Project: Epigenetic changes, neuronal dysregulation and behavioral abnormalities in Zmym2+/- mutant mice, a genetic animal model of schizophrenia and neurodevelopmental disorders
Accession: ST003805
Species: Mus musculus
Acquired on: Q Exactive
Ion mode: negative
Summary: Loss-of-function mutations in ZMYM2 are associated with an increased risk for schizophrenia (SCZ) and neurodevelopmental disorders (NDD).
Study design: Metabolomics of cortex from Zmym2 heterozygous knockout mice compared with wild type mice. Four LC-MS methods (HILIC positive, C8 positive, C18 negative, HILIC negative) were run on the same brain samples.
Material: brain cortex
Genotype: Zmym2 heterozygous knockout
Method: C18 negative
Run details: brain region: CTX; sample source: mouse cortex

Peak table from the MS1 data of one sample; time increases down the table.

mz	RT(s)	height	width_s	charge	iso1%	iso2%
130.041	1058	7.1e5	1	1	7	-
116.025	1058	4.3e5	1	-	-	-
91.030	1058	3.6e5	1	-	-	-
625.514	1059	1.6e6	8	1	37	-
135.894	1059	1.3e6	2	1	6	38
146.011	1059	1.1e6	7	-	-	-
141.017	1059	5.7e5	37	-	-	-
623.543	1059	3.2e5	7	1	24	8
598.495	1059	3.2e5	8	1	47	32
83.025	1060	1.1e6	2	-	-	-
131.036	1060	2.8e6	1	1	5	-
133.999	1060	2.2e6	2	-	-	-
145.052	1060	1.8e6	1	1	7	-
135.894	1060	1.5e6	5	-	-	-
107.044	1060	1.4e6	1	-	-	-
146.011	1060	1.2e6	5	-	-	-
150.991	1060	1.2e6	27	-	-	-
622.540	1060	8.8e5	6	-	-	-
90.009	1060	8.2e5	1	-	-	-
172.062	1060	7.9e5	1	-	-	-
157.052	1060	7.0e5	1	-	-	-
133.052	1060	6.7e5	1	-	-	-
149.988	1060	6.6e5	9	-	-	-
132.900	1060	6.3e5	17	-	-	-
120.056	1060	6.2e5	1	-	-	-
118.041	1060	5.7e5	1	-	-	-
213.089	1060	5.4e5	1	-	-	-
92.025	1060	4.7e5	1	-	-	-
171.067	1060	4.6e5	1	-	-	-
132.057	1060	4.2e5	1	-	-	-
186.078	1060	4.2e5	1	-	-	-
116.025	1060	4.1e5	1	-	-	-
147.067	1060	3.8e5	1	-	-	-
159.067	1060	3.5e5	1	-	-	-
91.030	1060	3.4e5	1	-	-	-
158.047	1060	3.4e5	1	-	-	-
149.988	1061	7.3e5	6	-	-	-
156.012	1061	3.5e5	5	-	-	-
131.036	1062	1.2e6	1	-	-	-
133.999	1063	1.6e6	5	-	-	-
149.989	1063	5.6e5	4	-	-	-
131.036	1065	2.6e6	1	-	-	-
90.009	1065	2.4e6	1	-	-	-
107.036	1065	1.8e6	1	-	-	-
145.052	1065	1.3e6	1	-	-	-
116.025	1065	1.0e6	1	-	-	-
83.025	1065	1.0e6	2	-	-	-
117.020	1065	8.4e5	1	-	-	-
107.044	1065	7.7e5	1	-	-	-
130.041	1065	6.7e5	1	-	-	-
157.052	1065	4.9e5	1	-	-	-
172.062	1065	4.3e5	1	-	-	-
118.041	1065	4.2e5	1	-	-	-
93.009	1065	4.2e5	1	-	-	-
120.020	1065	4.1e5	2	-	-	-
91.030	1065	3.9e5	1	-	-	-
120.056	1065	3.2e5	1	-	-	-
311.295	1066	2.1e6	4	1	22	2
133.999	1067	1.4e6	1	-	-	-
131.036	1067	1.2e6	1	1	7	-
146.011	1067	7.4e5	2	-	-	-
130.041	1067	4.1e5	2	-	-	-
157.052	1067	3.4e5	1	-	-	-
149.988	1069	5.1e5	5	-	-	-
337.311	1069	2.0e6	3	1	24	2
133.999	1069	1.8e6	8	-	-	-
135.894	1069	1.1e6	14	-	-	-
146.011	1069	9.5e5	8	-	-	-
149.989	1069	5.3e5	1	-	-	-
131.036	1069	1.5e6	1	-	-	-
107.036	1069	1.3e6	1	-	-	-
145.052	1069	8.4e5	1	-	-	-
83.025	1069	8.4e5	4	-	-	-
107.044	1069	7.8e5	1	-	-	-
130.041	1069	5.4e5	1	1	8	-
90.009	1069	4.4e5	1	-	-	-
157.052	1069	3.7e5	3	-	-	-
120.057	1069	3.4e5	5	-	-	-
92.025	1069	3.4e5	1	-	-	-
116.025	1069	3.0e5	1	-	-	-
91.030	1069	3.0e5	1	-	-	-
133.052	1072	4.2e5	1	-	-	-
131.036	1073	9.2e5	1	-	-	-
149.988	1074	6.7e5	8	-	-	-
130.041	1075	4.7e5	1	-	-	-
131.036	1076	1.6e6	2	-	-	-
116.025	1076	4.3e5	2	-	-	-
120.057	1076	3.0e5	1	-	-	-
107.036	1076	1.6e6	1	-	-	-
145.052	1076	1.0e6	1	-	-	-
157.052	1076	4.1e5	1	-	-	-
172.062	1076	3.7e5	1	-	-	-
92.025	1076	3.7e5	2	-	-	-
133.999	1078	2.5e6	3	-	-	-
131.036	1078	2.2e6	1	1	6	-
107.036	1078	1.5e6	1	-	-	-
146.011	1078	1.3e6	6	-	-	-
110.007	1078	1.2e6	7	-	-	-
145.052	1078	1.0e6	2	1	6	-
130.041	1078	8.4e5	1	1	8	15
157.052	1078	6.7e5	1	-	-	-
172.062	1078	6.3e5	2	-	-	-
120.057	1078	5.1e5	1	-	-	-
118.041	1078	4.0e5	1	-	-	-
213.089	1078	3.9e5	1	-	-	-
171.067	1078	3.7e5	1	-	-	-
186.078	1078	3.4e5	1	-	-	-
92.025	1078	3.2e5	2	-	-	-
121.052	1078	3.0e5	1	-	-	-
83.025	1078	8.4e5	1	-	-	-
133.052	1078	5.9e5	1	-	-	-
116.025	1078	4.3e5	1	-	-	-
132.056	1078	3.8e5	1	-	-	-
90.009	1079	9.0e5	1	-	-	-
133.999	1079	1.8e6	2	-	-	-
133.999	1081	1.5e6	1	-	-	-
107.036	1082	1.5e6	1	1	3	-
131.036	1082	1.4e6	1	1	7	2
145.052	1082	1.1e6	1	1	7	-
83.025	1082	9.8e5	2	-	-	-
146.011	1082	7.9e5	1	-	-	-
130.041	1082	6.3e5	1	1	9	15
149.988	1082	6.3e5	5	-	-	-
133.052	1082	5.6e5	1	-	-	-
92.025	1082	5.1e5	1	-	-	-
116.025	1082	5.0e5	1	-	-	-
157.052	1082	4.4e5	1	-	-	-
120.057	1082	4.2e5	1	-	-	-
118.041	1082	3.9e5	1	-	-	-
91.030	1082	3.8e5	2	-	-	-
172.062	1082	3.6e5	2	-	-	-
132.057	1082	3.6e5	1	-	-	-
156.012	1082	4.0e5	3	-	-	-
133.999	1084	1.8e6	3	-	-	-
135.894	1084	1.0e6	4	-	-	-
146.011	1084	9.8e5	4	-	-	-
141.017	1084	6.7e5	11	-	-	-
107.036	1084	5.0e5	2	-	-	-
110.008	1087	6.9e5	2	-	-	-
131.036	1088	7.3e5	1	-	-	-
136.891	1089	2.4e6	2	-	-	-
146.011	1089	8.7e5	4	-	-	-
133.999	1090	1.8e6	6	-	-	-
146.011	1090	1.0e6	1	-	-	-
110.007	1090	9.5e5	4	-	-	-
150.991	1092	1.1e6	11	-	-	-
135.894	1092	1.1e6	7	-	-	-
141.017	1092	8.1e5	12	-	-	-
83.025	1092	7.3e5	2	-	-	-
116.928	1092	2.4e6	21	-	-	-
146.011	1092	1.2e6	7	-	-	-
110.007	1092	1.1e6	2	-	-	-
146.966	1092	4.1e5	28	-	-	-
131.036	1092	4.1e5	2	-	-	-
107.036	1092	8.2e5	2	-	-	-
133.052	1092	4.2e5	2	-	-	-
145.052	1092	3.7e5	2	-	-	-
110.008	1095	7.1e5	1	-	-	-
463.327	1096	3.1e5	9	1	45	-
133.999	1096	2.1e6	3	-	-	-
110.007	1096	9.6e5	3	-	-	-
150.002	1096	4.4e5	2	-	-	-
150.014	1096	3.0e5	1	-	-	-
135.894	1097	1.0e6	1	-	-	-
131.036	1099	1.1e6	1	-	-	-
110.007	1099	6.5e5	1	-	-	-
145.052	1099	5.9e5	1	-	-	-
116.025	1099	4.6e5	1	-	-	-
141.017	1099	5.4e5	2	-	-	-
136.891	1099	2.3e6	1	-	-	-
110.007	1101	1.1e6	2	-	-	-
83.025	1101	1.0e6	1	-	-	-
107.036	1101	8.8e5	1	-	-	-
149.989	1101	7.3e5	3	-	-	-
107.044	1101	5.8e5	1	-	-	-
131.036	1101	5.5e5	1	-	-	-
145.052	1101	5.5e5	1	-	-	-
133.052	1101	5.3e5	1	-	-	-
149.988	1102	7.4e5	5	-	-	-
139.015	1102	4.4e5	38	1	9	-
141.017	1102	8.0e5	8	-	-	-
89.024	1102	6.8e5	19	-	-	-
132.900	1102	5.5e5	42	-	-	-
133.999	1102	2.1e6	6	-	-	-
146.011	1102	1.2e6	10	-	-	-
150.991	1102	1.1e6	14	-	-	-
135.894	1102	1.1e6	12	1	6	-
110.007	1102	9.9e5	13	1	12	-
145.052	1103	1.3e6	2	-	-	-
149.989	1103	8.4e5	2	-	-	-
118.041	1103	4.9e5	2	-	-	-
120.057	1103	4.6e5	3	-	-	-
107.037	1103	7.5e5	1	1	14	17
131.036	1104	2.3e6	2	1	6	-
90.009	1104	2.1e6	1	-	-	-
107.036	1104	2.1e6	1	1	5	-
116.025	1104	8.8e5	1	-	-	-
130.041	1104	7.8e5	2	1	7	19
92.025	1104	6.3e5	2	-	-	-
157.052	1104	6.0e5	3	1	8	-
133.052	1104	5.9e5	3	-	-	-
91.030	1104	5.4e5	2	-	-	-
117.021	1104	5.1e5	2	-	-	-
172.062	1104	4.4e5	3	-	-	-
141.020	1104	4.2e5	4	-	-	-
89.014	1104	3.6e5	1	-	-	-
132.057	1104	3.5e5	3	-	-	-
120.020	1104	3.1e5	1	-	-	-
93.009	1104	3.0e5	1	-	-	-
131.036	1105	1.3e6	1	-	-	-
130.041	1105	5.4e5	1	-	-	-
157.052	1105	4.4e5	1	-	-	-
131.036	1108	1.7e6	1	-	-	-
90.010	1108	1.6e6	1	-	-	-
107.036	1108	1.3e6	1	-	-	-
145.052	1108	9.4e5	1	-	-	-
116.025	1108	6.4e5	1	-	-	-
130.041	1108	5.3e5	1	-	-	-
157.052	1108	3.8e5	1	-	-	-
92.025	1108	3.8e5	1	-	-	-
136.891	1108	2.6e6	2	-	-	-
107.036	1109	7.5e5	2	-	-	-
130.041	1109	7.3e5	1	-	-	-
116.025	1109	6.7e5	1	-	-	-
157.052	1109	5.7e5	1	-	-	-
172.062	1109	3.8e5	1	-	-	-
145.052	1109	6.6e5	1	-	-	-
120.057	1109	3.7e5	1	-	-	-
141.017	1110	6.5e5	6	-	-	-
136.891	1110	2.7e6	4	-	-	-
131.036	1111	4.5e5	1	-	-	-
83.025	1113	5.4e5	1	-	-	-
130.041	1113	3.5e5	2	-	-	-
136.891	1114	2.5e6	2	-	-	-
135.894	1114	9.1e5	8	-	-	-
131.036	1114	2.1e6	1	1	7	-
90.009	1114	1.5e6	1	-	-	-
145.052	1114	1.2e6	1	1	6	-
116.025	1114	9.3e5	1	-	-	-
107.044	1114	7.3e5	1	-	-	-
157.052	1114	5.8e5	1	-	-	-
92.025	1114	5.5e5	1	-	-	-
91.030	1114	5.1e5	1	-	-	-
118.041	1114	4.8e5	1	-	-	-
117.020	1114	4.7e5	1	-	-	-
133.052	1114	4.7e5	1	-	-	-
120.057	1114	4.0e5	1	-	-	-
172.062	1114	3.9e5	1	-	-	-
155.036	1114	3.9e5	2	-	-	-
143.036	1114	3.3e5	1	-	-	-
132.057	1114	3.2e5	1	-	-	-
89.014	1114	3.1e5	1	-	-	-
120.020	1114	3.1e5	1	-	-	-
146.011	1117	8.6e5	3	-	-	-
131.036	1117	2.2e6	1	1	5	-
133.999	1117	1.8e6	5	-	-	-
90.009	1117	1.7e6	1	-	-	-
145.052	1117	1.2e6	1	1	8	-
116.025	1117	7.9e5	1	-	-	-
130.041	1117	7.6e5	1	-	-	-
92.025	1117	6.1e5	1	-	-	-
157.052	1117	5.5e5	1	-	-	-
118.041	1117	4.8e5	1	-	-	-
91.030	1117	4.7e5	1	-	-	-
172.062	1117	4.2e5	1	-	-	-
120.057	1117	4.0e5	2	-	-	-
132.057	1117	3.1e5	2	-	-	-
89.014	1117	3.1e5	1	-	-	-
110.007	1117	7.2e5	2	-	-	-
133.052	1117	4.4e5	2	-	-	-
107.036	1118	7.7e5	2	-	-	-
83.025	1118	7.5e5	3	-	-	-
133.999	1119	2.0e6	3	-	-	-
135.894	1119	1.1e6	3	-	-	-
110.007	1119	1.0e6	3	-	-	-
121.029	1119	5.9e5	17	-	-	-
123.056	1119	3.6e5	18	1	8	-
136.891	1121	2.7e6	7	-	-	-
141.017	1121	8.3e5	5	-	-	-
89.024	1121	5.8e5	13	-	-	-
146.966	1121	3.5e5	26	-	-	-
133.999	1121	2.0e6	1	-	-	-
146.011	1121	1.1e6	8	-	-	-
83.025	1121	7.4e5	2	-	-	-
133.052	1121	3.2e5	1	-	-	-
141.017	1122	4.4e5	3	-	-	-
131.036	1122	1.4e6	1	-	-	-
107.036	1122	9.8e5	1	-	-	-
145.052	1122	8.5e5	1	1	7	-
130.041	1122	5.0e5	1	-	-	-
116.025	1122	4.4e5	1	-	-	-
157.052	1122	3.6e5	2	-	-	-
133.052	1122	3.2e5	1	-	-	-
92.025	1122	3.1e5	1	-	-	-
91.030	1122	3.1e5	1	-	-	-
118.041	1122	3.0e5	1	-	-	-
172.062	1122	3.0e5	1	-	-	-
133.999	1123	1.8e6	2	-	-	-
135.894	1123	8.0e5	3	-	-	-
83.025	1123	6.6e5	2	-	-	-
149.975	1124	3.1e5	2	-	-	-
146.011	1125	1.0e6	1	-	-	-
110.007	1126	9.2e5	2	-	-	-
150.991	1126	1.1e6	27	-	-	-
116.928	1126	1.1e6	13	-	-	-
135.894	1126	8.7e5	7	1	8	-
139.015	1126	4.5e5	24	-	-	-
133.999	1126	2.2e6	7	-	-	-
107.036	1126	9.8e5	2	-	-	-
141.017	1126	9.6e5	4	-	-	-
149.988	1126	8.2e5	4	-	-	-
149.999	1126	7.3e5	5	-	-	-
133.052	1126	6.7e5	1	1	9	-
92.025	1126	3.7e5	1	-	-	-
132.057	1126	3.6e5	2	-	-	-
120.057	1126	3.6e5	4	-	-	-
118.041	1126	3.6e5	1	-	-	-
136.999	1126	3.0e5	36	-	-	-
107.036	1128	7.4e5	2	1	7	4
146.011	1128	1.1e6	5	-	-	-
149.988	1128	7.2e5	6	-	-	-
107.036	1130	8.5e5	1	-	-	-
131.036	1130	8.0e5	1	-	-	-
145.052	1130	4.3e5	1	-	-	-
146.011	1132	8.9e5	2	-	-	-
110.007	1132	8.5e5	1	-	-	-
141.017	1132	8.3e5	2	-	-	-
149.988	1132	6.1e5	8	-	-	-
131.036	1133	1.4e6	1	-	-	-
107.036	1133	9.7e5	1	-	-	-
145.052	1133	8.2e5	2	-	-	-
110.007	1133	8.0e5	2	-	-	-
135.894	1133	6.3e5	2	-	-	-
130.041	1133	4.6e5	2	-	-	-
90.009	1133	4.1e5	1	-	-	-
116.025	1133	3.2e5	2	-	-	-
172.062	1133	3.1e5	1	-	-	-
133.999	1134	1.7e6	7	-	-	-
131.036	1135	4.9e5	2	-	-	-
146.011	1135	9.1e5	3	-	-	-
135.894	1136	7.0e5	4	-	-	-
89.024	1138	4.9e5	21	-	-	-
132.900	1138	3.1e5	14	-	-	-
133.999	1138	1.9e6	2	-	-	-
146.011	1138	9.8e5	10	-	-	-
150.991	1138	9.5e5	10	-	-	-
110.007	1138	7.8e5	2	-	-	-
83.025	1138	7.1e5	2	-	-	-
135.894	1138	6.8e5	3	1	7	34
149.989	1138	5.9e5	3	-	-	-
131.036	1138	2.2e6	1	-	-	-
107.036	1138	1.6e6	1	1	4	7
145.052	1138	1.3e6	1	-	-	-
90.009	1138	1.2e6	1	-	-	-
107.044	1138	1.0e6	1	-	-	-
130.041	1138	9.0e5	1	-	-	-
157.052	1138	7.6e5	1	-	-	-
116.025	1138	6.6e5	1	-	-	-
133.052	1138	5.3e5	2	-	-	-
120.057	1138	5.2e5	1	-	-	-
172.062	1138	5.0e5	1	-	-	-
118.041	1138	4.6e5	1	-	-	-
92.025	1138	4.5e5	2	-	-	-
91.030	1138	4.1e5	1	-	-	-
186.078	1138	3.3e5	2	-	-	-
117.020	1138	3.2e5	1	-	-	-
132.057	1138	3.2e5	2	-	-	-
171.067	1138	3.0e5	1	-	-	-
141.017	1140	5.9e5	2	-	-	-
106.041	1141	2.6e6	1	1	6	-
136.891	1141	1.7e6	4	-	-	-
133.999	1141	1.7e6	2	-	-	-
135.894	1141	6.1e5	2	-	-	-
141.017	1142	6.8e5	3	-	-	-
149.989	1142	6.1e5	3	-	-	-
149.988	1142	6.0e5	18	-	-	-
131.036	1142	4.9e5	1	1	6	-
106.041	1143	2.5e6	1	-	-	-
123.056	1144	3.1e5	3	-	-	-
106.041	1144	2.7e6	2	-	-	-
135.895	1144	5.7e5	2	-	-	-
136.891	1145	1.7e6	3	-	-	-
133.999	1145	1.7e6	5	-	-	-
150.991	1145	8.3e5	3	-	-	-
425.363	1145	4.1e5	4	1	32	-
131.036	1145	3.5e5	2	-	-	-
83.025	1146	5.7e5	2	-	-	-
107.036	1148	8.1e5	2	-	-	-
131.036	1148	7.4e5	1	1	6	-
90.009	1148	4.9e5	1	-	-	-
107.044	1148	3.6e5	2	-	-	-
145.052	1148	5.0e5	1	1	7	-
83.025	1148	6.2e5	1	-	-	-
131.036	1149	1.2e6	1	-	-	-
116.025	1149	3.6e5	1	-	-	-
141.020	1149	3.4e5	2	-	-	-
157.052	1149	3.3e5	3	-	-	-
133.999	1151	1.6e6	5	-	-	-
136.891	1151	1.3e6	3	-	-	-
146.011	1151	8.9e5	6	-	-	-
